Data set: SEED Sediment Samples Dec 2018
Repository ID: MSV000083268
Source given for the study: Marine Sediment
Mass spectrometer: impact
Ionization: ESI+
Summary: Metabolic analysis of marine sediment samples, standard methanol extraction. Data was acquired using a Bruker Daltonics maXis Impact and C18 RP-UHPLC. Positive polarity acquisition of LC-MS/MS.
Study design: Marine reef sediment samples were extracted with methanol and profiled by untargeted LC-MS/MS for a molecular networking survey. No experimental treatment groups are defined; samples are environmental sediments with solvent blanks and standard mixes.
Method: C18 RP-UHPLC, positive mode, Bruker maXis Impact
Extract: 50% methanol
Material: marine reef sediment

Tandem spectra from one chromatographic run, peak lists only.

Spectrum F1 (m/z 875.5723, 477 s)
peakList = [(90.979, 1), (200.951, 1), (216.926, 1), (226.950, 3), (336.924, 1), (743.493, 2), (872.218, 1), (873.547, 1), (875.571, 100)]

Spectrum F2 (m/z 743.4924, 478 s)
peakList = [(743.492, 100)]

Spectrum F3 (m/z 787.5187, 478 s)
peakList = [(787.518, 100)]

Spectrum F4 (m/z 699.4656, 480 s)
peakList = [(699.466, 100)]

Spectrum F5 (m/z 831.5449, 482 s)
peakList = [(226.950, 1), (831.545, 100)]

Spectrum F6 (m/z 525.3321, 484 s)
peakList = [(523.360, 100), (525.332, 73)]

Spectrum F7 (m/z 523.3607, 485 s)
peakList = [(95.084, 1), (243.123, 1), (283.263, 3), (284.270, 1), (521.337, 1), (523.361, 100)]

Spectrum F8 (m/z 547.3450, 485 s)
peakList = [(90.980, 6), (119.089, 4), (128.951, 5), (158.966, 6), (283.268, 4), (545.407, 5), (547.344, 100)]

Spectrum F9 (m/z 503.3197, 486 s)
peakList = [(128.952, 1), (283.265, 5), (284.272, 1), (501.307, 1), (501.383, 1), (503.319, 100)]

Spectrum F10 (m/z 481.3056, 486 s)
peakList = [(283.263, 9), (284.267, 2), (479.336, 33), (481.306, 100)]

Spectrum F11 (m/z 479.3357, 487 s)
peakList = [(283.262, 100), (477.319, 24), (479.337, 91)]

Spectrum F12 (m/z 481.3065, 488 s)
peakList = [(80.949, 2), (90.978, 2), (283.261, 2), (479.333, 5), (481.306, 100)]

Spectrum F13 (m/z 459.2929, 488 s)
peakList = [(200.201, 5), (200.954, 5), (283.258, 7), (284.264, 5), (459.293, 100)]

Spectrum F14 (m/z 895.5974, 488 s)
peakList = [(226.951, 1), (895.596, 100)]

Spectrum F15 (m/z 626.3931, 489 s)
peakList = [(541.010, 14), (623.031, 100), (624.034, 29), (626.393, 47)]

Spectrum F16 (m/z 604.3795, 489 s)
peakList = [(89.059, 1), (200.951, 3), (216.922, 1), (309.278, 2), (604.380, 100)]

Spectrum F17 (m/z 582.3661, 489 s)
peakList = [(309.280, 3), (582.366, 100)]

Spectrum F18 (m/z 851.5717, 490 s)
peakList = [(851.571, 100)]

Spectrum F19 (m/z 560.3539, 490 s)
peakList = [(309.279, 3), (310.284, 1), (560.353, 100)]

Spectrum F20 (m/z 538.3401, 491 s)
peakList = [(200.951, 2), (309.279, 4), (310.285, 1), (538.340, 100)]

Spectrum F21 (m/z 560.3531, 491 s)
peakList = [(128.955, 1), (216.921, 1), (218.919, 1), (309.280, 2), (310.279, 1), (558.684, 1), (560.353, 100)]

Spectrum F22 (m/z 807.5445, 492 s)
peakList = [(158.964, 1), (200.952, 1), (226.950, 1), (804.517, 1), (805.028, 1), (805.538, 1), (807.545, 100)]

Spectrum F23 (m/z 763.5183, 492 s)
peakList = [(763.519, 100)]

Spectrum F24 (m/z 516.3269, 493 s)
peakList = [(309.279, 4), (310.283, 1), (516.327, 100)]

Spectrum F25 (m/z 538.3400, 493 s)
peakList = [(64.979, 2), (200.952, 15), (284.302, 2), (309.276, 2), (538.340, 100)]

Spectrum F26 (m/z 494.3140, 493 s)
peakList = [(128.951, 1), (309.281, 4), (310.287, 1), (494.314, 100)]

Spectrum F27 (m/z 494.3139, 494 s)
peakList = [(113.042, 1), (158.962, 1), (309.280, 1), (494.313, 100)]

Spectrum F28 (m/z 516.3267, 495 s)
peakList = [(190.922, 5), (445.296, 5), (516.328, 100)]

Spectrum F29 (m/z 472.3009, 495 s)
peakList = [(200.950, 3), (309.281, 7), (472.299, 100)]

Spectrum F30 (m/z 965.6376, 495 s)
peakList = [(158.962, 2), (216.921, 1), (226.949, 4), (309.281, 1), (352.913, 1), (488.887, 1), (556.876, 1), (963.594, 1), (965.639, 100)]
